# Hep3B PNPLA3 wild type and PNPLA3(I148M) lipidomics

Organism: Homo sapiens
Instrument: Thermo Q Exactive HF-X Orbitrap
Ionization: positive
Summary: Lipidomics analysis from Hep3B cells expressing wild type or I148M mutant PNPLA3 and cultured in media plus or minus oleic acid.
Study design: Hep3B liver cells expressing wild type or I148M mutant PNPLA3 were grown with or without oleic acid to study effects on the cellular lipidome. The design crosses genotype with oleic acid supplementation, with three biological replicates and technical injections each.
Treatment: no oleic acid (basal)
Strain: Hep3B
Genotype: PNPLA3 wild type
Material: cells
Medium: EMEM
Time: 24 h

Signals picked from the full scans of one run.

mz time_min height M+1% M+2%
1425.9749 19.52 8.7e5 77 -
931.9154 19.52 7.5e5 75 -
679.6339 19.52 7.0e5 - -
970.7854 19.54 2.6e6 75 -
968.9164 19.54 2.5e6 60 25
951.8834 19.54 1.5e6 73 37
975.8091 19.54 1.0e6 - -
313.1430 19.54 5.8e5 - -
1403.9938 19.55 1.8e6 83 -
969.8356 19.55 1.5e6 - -
1377.9786 19.55 8.4e5 77 -
864.7624 19.55 7.1e5 - -
424.3629 19.55 5.2e5 - -
1430.0091 19.57 2.4e6 102 -
838.7482 19.57 1.2e6 - -
383.3307 19.57 1.1e6 - -
856.7932 19.57 5.3e5 - -
760.6894 19.57 5.1e5 - -
1250.1356 19.58 1.0e6 83 -
504.0406 19.58 9.0e5 - -
892.7953 19.58 7.1e5 - -
977.7545 19.58 6.9e5 77 -
394.3523 19.58 6.3e5 - -
891.6835 19.60 4.1e6 62 21
926.7813 19.60 3.3e6 55 -
917.6985 19.60 3.0e6 59 26
1268.1648 19.60 1.2e6 - -
1451.9880 19.60 1.2e6 91 -
1478.0055 19.60 1.0e6 97 -
812.7320 19.60 5.4e5 - -
865.6680 19.61 2.4e6 62 -
1456.0232 19.61 1.9e6 117 -
927.7377 19.61 1.7e6 72 -
952.7961 19.61 1.6e6 78 -
597.4874 19.61 1.0e6 - -
1724.4760 19.61 9.9e5 85 -
912.7998 19.61 9.5e5 - -
1750.4922 19.61 7.4e5 - -
943.7088 19.61 6.9e5 - -
878.3142 19.61 6.9e5 - -
978.8108 19.61 5.6e5 - -
674.6192 19.61 5.6e5 - -
599.5025 19.63 1.0e6 - -
546.2848 19.63 8.0e5 - -
960.7988 19.63 6.9e5 - -
854.7294 19.63 5.1e5 - -
876.7636 19.66 5.8e6 64 24
841.6677 19.66 5.6e6 54 21
1673.4595 19.66 2.4e6 100 -
1654.4131 19.66 2.2e6 119 -
1647.4440 19.66 1.6e6 136 -
214.4272 19.66 1.5e6 - -
1628.3946 19.67 4.1e6 99 62
603.5338 19.67 3.2e6 45 -
934.7844 19.68 6.4e6 71 20
801.3083 19.68 3.4e6 - -
813.9102 19.68 3.4e6 - -
788.2165 19.68 3.0e6 - -
827.6530 19.68 2.9e6 - -
814.9015 19.68 1.8e6 - -
847.8513 19.68 1.7e6 - -
205.1861 19.68 1.3e6 - -
701.5825 19.68 1.1e6 - -
850.7480 19.70 5.5e6 62 19
1602.3791 19.70 5.2e6 105 64
815.6515 19.70 5.1e6 61 24
520.5084 19.70 1.7e6 - -
482.4050 19.70 1.7e6 - -
205.4317 19.70 1.3e6 - -
703.6544 19.70 1.3e6 - -
302.7933 19.70 1.1e6 - -
205.4365 19.70 1.0e6 - -
1435.0343 19.70 1.0e6 - -
1576.3625 19.71 5.7e6 87 52
214.4309 19.71 3.2e6 - -
820.8540 19.71 1.5e6 - -
1618.3561 19.71 1.5e6 95 -
968.8830 19.71 1.4e6 - -
205.1807 19.71 1.4e6 - -
882.7536 19.73 5.0e6 80 -
1550.3493 19.73 2.2e6 153 -
820.5955 19.73 1.2e6 - -
496.4208 19.73 1.0e6 - -
1519.3779 19.74 3.9e6 93 -
825.7355 19.74 1.4e6 - -
438.3784 19.74 1.3e6 - -
789.6363 19.76 2.0e6 - -
996.8020 19.76 1.3e6 - -
556.4415 19.76 1.2e6 - -
408.3679 19.76 6.4e5 - -
601.5183 19.77 4.2e6 53 -
1436.0387 19.77 1.3e6 - -
840.5898 19.77 1.1e6 - -
717.6135 19.77 9.4e5 - -
1675.4734 19.79 5.5e6 145 77
573.4870 19.79 5.4e6 50 -
902.7792 19.79 4.4e6 64 -
927.7399 19.79 2.6e6 - -
839.5988 19.79 1.7e6 - -
1680.4295 19.79 1.6e6 125 75
854.0003 19.79 1.6e6 - -
874.7284 19.79 1.5e6 - -
1461.0509 19.79 1.5e6 73 -
1656.4198 19.79 1.3e6 - -
644.4940 19.79 1.1e6 - -
1500.0674 19.79 9.0e5 - -
211.6848 19.79 9.0e5 - -
880.3527 19.79 7.8e5 - -
901.7246 19.80 5.3e6 60 -
867.6835 19.80 4.9e6 58 22
1699.4753 19.80 2.5e6 135 -
917.6987 19.80 2.4e6 69 -
1725.4879 19.80 2.4e6 117 93
1751.5089 19.80 1.8e6 104 -
952.7973 19.80 1.7e6 - -
926.7929 19.80 1.3e6 - -
807.7261 19.80 1.2e6 - -
584.4727 19.80 1.0e6 - -
958.8801 19.80 9.3e5 - -
1250.1349 19.82 2.3e6 75 -
725.6873 19.82 1.3e6 - -
1024.8317 19.83 4.8e6 74 38
875.7093 19.83 3.0e6 63 -
1267.1602 19.83 2.0e6 101 47
891.6830 19.83 1.3e6 - -
1707.4462 19.83 8.7e5 89 -
597.4872 19.83 7.8e5 - -
330.2637 19.83 5.7e5 - -
482.4047 19.85 1.6e6 - -
282.2789 19.85 8.8e5 - -
271.1512 19.85 8.3e5 - -
1611.4426 19.85 8.0e5 105 -
313.2733 19.85 7.9e5 - -
639.5815 19.85 7.6e5 - -
637.6241 19.85 7.1e5 - -
790.5875 19.85 6.0e5 - -
708.6091 19.85 5.3e5 - -
571.4603 19.86 6.5e5 - -
1028.9160 19.86 6.2e5 - -
1728.5063 19.88 1.7e6 73 -
787.6771 19.88 1.5e6 - -
920.7178 19.88 9.7e5 - -
893.6990 19.89 3.5e6 64 -
928.7956 19.89 2.2e6 68 -
889.7254 19.89 1.6e6 61 -
915.7402 19.89 1.1e6 86 -
856.7460 19.89 1.1e6 - -
880.7384 19.89 7.2e5 - -
313.1432 19.89 6.8e5 - -
290.2684 19.89 6.4e5 - -
1027.9100 19.91 7.4e5 - -
686.6577 19.91 6.4e5 - -
746.6577 19.92 3.4e6 - -
919.7127 19.92 1.6e6 - -
963.9060 19.92 1.5e6 - -
700.6060 19.92 1.4e6 - -
759.6720 19.92 1.3e6 - -
234.0970 19.92 7.3e5 - -
839.7871 19.92 6.3e5 - -
1449.0512 19.94 4.9e6 91 42
953.7559 19.94 4.5e6 63 -
985.8792 19.94 2.5e6 - -
1476.0705 19.94 2.5e6 - -
916.7938 19.94 2.1e6 - -
969.7302 19.94 1.9e6 67 -
1406.0089 19.94 1.5e6 81 -
1704.5044 19.94 1.1e6 - -
855.7421 19.94 1.1e6 - -
1397.0197 19.94 1.0e6 99 -
338.3414 19.94 9.5e5 - -
961.8038 19.94 8.8e5 - -
589.5185 19.95 4.4e6 48 -
890.7768 19.95 3.2e6 59 -
599.5028 19.95 2.1e6 59 -
1765.5213 19.95 1.9e6 107 82
952.8141 19.95 1.9e6 - -
704.6294 19.95 1.4e6 - -
841.8464 19.95 1.2e6 - -
246.1011 19.95 1.1e6 - -
827.7500 19.95 1.0e6 - -
1720.4557 19.95 8.2e5 - -
561.4872 19.97 4.1e6 - -
1651.4732 19.97 3.9e6 112 76
1689.4891 19.97 3.5e6 89 -
815.7816 19.97 3.4e6 36 -
1663.4743 19.97 3.3e6 100 52
855.6832 19.97 3.3e6 55 -
1678.4911 19.97 3.2e6 48 -
864.7621 19.97 3.2e6 39 29
978.8098 19.97 2.2e6 85 -
313.3211 19.97 1.4e6 - -
680.4800 19.97 1.0e6 - -
1625.4583 19.98 4.2e6 138 81
943.7140 19.98 4.1e6 59 -
1739.5066 19.98 3.7e6 107 68
1828.5404 19.98 1.8e6 59 -
1631.4187 19.98 1.3e6 - -
1777.5215 19.98 1.3e6 95 -
1477.0752 19.98 1.2e6 - -
1666.4874 19.98 1.0e6 - -
664.6423 19.98 5.1e5 - -
509.4561 20.00 5.1e6 35 -
1713.4883 20.00 3.5e6 85 100
1599.4424 20.00 3.1e6 111 74
623.5030 20.00 2.7e6 - -
829.6677 20.00 2.6e6 60 -
1573.4277 20.00 1.5e6 - -
1803.5331 20.00 1.4e6 114 -
649.5185 20.00 1.4e6 - -
1751.5048 20.00 1.3e6 144 -
384.3256 20.00 1.2e6 - -
720.6510 20.00 6.5e5 - -
760.6728 20.00 6.1e5 - -
537.4876 20.01 3.1e6 36 -
1688.4742 20.01 2.3e6 - -
687.6303 20.01 2.3e6 - -
552.5062 20.01 2.0e6 - -
562.4906 20.01 1.5e6 - -
707.6056 20.01 1.3e6 - -
802.0583 20.01 1.1e6 - -
847.7083 20.01 9.6e5 - -
1726.4903 20.01 9.4e5 - -
815.5010 20.01 9.0e5 - -
839.7508 20.01 8.7e5 - -
246.2424 20.01 8.0e5 - -
202.1804 20.01 7.2e5 - -
1643.4174 20.01 6.6e5 - -
917.6992 20.03 4.1e6 63 -
962.8160 20.03 3.5e6 79 43
787.6777 20.03 2.7e6 70 -
1691.4963 20.03 2.2e6 - -
1637.4585 20.03 1.4e6 139 -
1721.4641 20.03 1.1e6 - -
1001.8961 20.03 8.1e5 - -
954.8098 20.04 1.2e6 - -
1472.0385 20.04 7.6e5 - -
204.0977 20.04 5.7e5 - -
891.7404 20.05 3.7e6 55 -
537.5349 20.05 9.6e5 - -
979.7716 20.05 9.0e5 - -
942.8107 20.05 8.8e5 - -
546.2846 20.05 7.4e5 - -
733.5544 20.05 5.1e5 - -
881.6989 20.07 2.4e6 67 -
826.6967 20.07 1.8e6 - -
587.5034 20.07 1.3e6 51 -
702.5362 20.07 1.0e6 - -
915.7419 20.07 9.2e5 - -
504.0407 20.07 8.4e5 - -
1446.0253 20.07 6.4e5 - -
986.8862 20.07 5.9e5 - -
408.3677 20.07 5.1e5 - -
907.7167 20.08 1.3e6 - -
917.7993 20.08 9.9e5 - -
571.4607 20.08 5.6e5 - -
953.8258 20.10 6.4e6 - -
955.7701 20.10 3.9e6 68 -
971.7442 20.10 1.4e6 68 -
419.3152 20.10 1.2e6 - -
1006.8465 20.10 9.3e5 - -
708.6089 20.10 5.7e5 - -
747.6621 20.11 9.8e5 - -
730.6599 20.11 8.9e5 - -
1027.9122 20.11 8.3e5 77 -
1421.0183 20.11 7.2e5 - -
338.3412 20.11 7.1e5 - -
1793.5512 20.11 7.1e5 - -
723.5102 20.11 6.6e5 - -
234.0969 20.11 6.3e5 - -
725.6076 20.11 5.5e5 - -
391.2834 20.11 5.3e5 - -
945.7303 20.13 5.2e6 62 26
369.3512 20.13 3.6e6 36 -
980.8251 20.13 3.6e6 71 -
1831.5697 20.13 2.3e6 126 -
758.6439 20.13 2.1e6 - -
966.8467 20.13 1.3e6 - -
1768.5428 20.13 1.3e6 79 -
664.4573 20.13 1.1e6 - -
1007.8488 20.13 1.1e6 - -
965.8278 20.13 8.8e5 - -
231.1960 20.13 6.9e5 - -
1471.0355 20.13 6.8e5 - -
227.0699 20.13 5.6e5 - -
919.7145 20.14 6.2e6 64 27
1805.5534 20.14 4.6e6 110 83
625.5184 20.14 2.9e6 - -
955.8160 20.14 2.9e6 - -
940.8280 20.14 2.1e6 55 -
916.6339 20.14 1.4e6 - -
1858.5878 20.14 1.2e6 - -
394.3525 20.14 9.6e5 - -
726.6916 20.14 8.9e5 - -
231.2022 20.14 6.6e5 - -
653.5492 20.14 6.0e5 - -
1779.5391 20.16 4.7e6 112 -
890.9627 20.16 2.2e6 - -
939.8115 20.16 1.9e6 - -
669.6254 20.16 1.4e6 - -
651.5342 20.16 1.0e6 - -
290.2685 20.16 8.6e5 - -
224.6981 20.16 8.5e5 - -
1026.8477 20.17 2.2e6 - -
1704.5090 20.19 6.0e6 - -
930.8100 20.19 4.2e6 56 -
895.7129 20.19 2.7e6 79 -
658.5956 20.19 1.5e6 - -
874.8847 20.20 5.7e6 - -
856.8091 20.20 3.9e6 - -
905.7993 20.20 2.9e6 - -
1665.4891 20.20 2.5e6 - -
218.6922 20.20 1.7e6 - -
868.2620 20.20 1.3e6 - -
1643.5720 20.22 6.3e6 - -
214.4273 20.22 6.0e6 - -
855.7326 20.22 4.5e6 - -
212.1940 20.22 2.2e6 - -
867.2700 20.22 1.9e6 - -
841.5830 20.23 5.6e6 - -
856.0484 20.23 5.5e6 49 -
1684.4628 20.23 3.5e6 - -
842.5749 20.23 3.1e6 - -
831.7393 20.23 2.5e6 78 -
212.4394 20.23 2.3e6 - -
212.1883 20.23 2.2e6 - -
212.4445 20.23 2.0e6 - -
815.8954 20.25 4.2e6 - -
1658.4455 20.25 3.8e6 139 -
816.8870 20.25 2.8e6 - -
302.7894 20.25 1.9e6 - -
843.6847 20.26 3.2e6 - -
205.9356 20.26 2.0e6 - -
205.6847 20.28 2.5e6 - -
205.6899 20.28 2.4e6 - -
879.7842 20.28 2.2e6 - -
1607.4159 20.29 3.8e6 - -
1632.4313 20.29 3.8e6 107 -
910.7854 20.30 3.5e6 - -
853.7707 20.30 1.3e6 - -
521.4564 20.30 1.2e6 - -
495.4403 20.32 2.6e6 - -
1808.5710 20.32 2.3e6 - -
1730.5261 20.32 1.9e6 - -
218.6979 20.32 1.8e6 - -
217.1045 20.32 1.2e6 - -
882.3952 20.33 4.0e6 - -
875.6885 20.33 3.9e6 - -
867.2715 20.33 3.9e6 - -
1782.5545 20.33 3.3e6 93 -
1755.5372 20.33 2.3e6 - -
1686.4691 20.33 1.9e6 - -
1738.5031 20.33 1.7e6 - -
964.8309 20.35 6.3e6 75 -
861.7713 20.35 4.0e6 - -
1710.4774 20.35 2.8e6 115 84
868.2635 20.35 2.5e6 - -
883.4110 20.35 2.4e6 - -
666.6582 20.35 1.9e6 - -
658.5094 20.35 1.7e6 - -
930.8106 20.36 4.7e6 47 -
869.6985 20.36 4.5e6 57 -
895.7147 20.36 4.3e6 74 25
702.6505 20.36 2.6e6 - -
904.7943 20.38 4.8e6 - -
906.8057 20.38 1.4e6 - -
1763.5092 20.38 1.2e6 - -
584.4728 20.38 1.1e6 - -
1002.8478 20.39 5.8e6 82 -
1667.5078 20.39 3.9e6 127 68
1641.4908 20.39 1.4e6 - -
760.5820 20.39 1.3e6 - -
707.6061 20.39 1.1e6 - -
246.1009 20.39 8.5e5 - -
1784.5710 20.41 3.7e6 61 -
627.5337 20.41 3.3e6 - -
921.7295 20.41 3.3e6 79 -
883.7733 20.41 2.1e6 - -
663.4534 20.41 2.1e6 - -
1696.5337 20.41 1.9e6 - -
313.3208 20.41 1.5e6 - -
835.7566 20.41 1.4e6 - -
892.9543 20.41 1.4e6 - -
1809.5817 20.41 1.3e6 - -
759.6719 20.41 1.2e6 - -
701.5827 20.41 1.1e6 - -
956.8263 20.42 3.0e6 82 -
908.7558 20.42 1.7e6 - -
703.6548 20.42 1.6e6 - -
672.5250 20.44 1.2e6 - -
1772.5722 20.45 4.4e6 65 -
1760.5704 20.45 4.3e6 73 -
944.8252 20.45 3.4e6 - -
909.7299 20.45 3.1e6 - -
614.4834 20.45 1.6e6 - -
1054.8795 20.45 1.6e6 59 -
1751.5151 20.45 1.4e6 - -
1745.5538 20.47 6.3e6 124 75
1693.5211 20.47 4.6e6 112 70
855.4291 20.47 3.7e6 - -
871.2540 20.47 2.2e6 - -
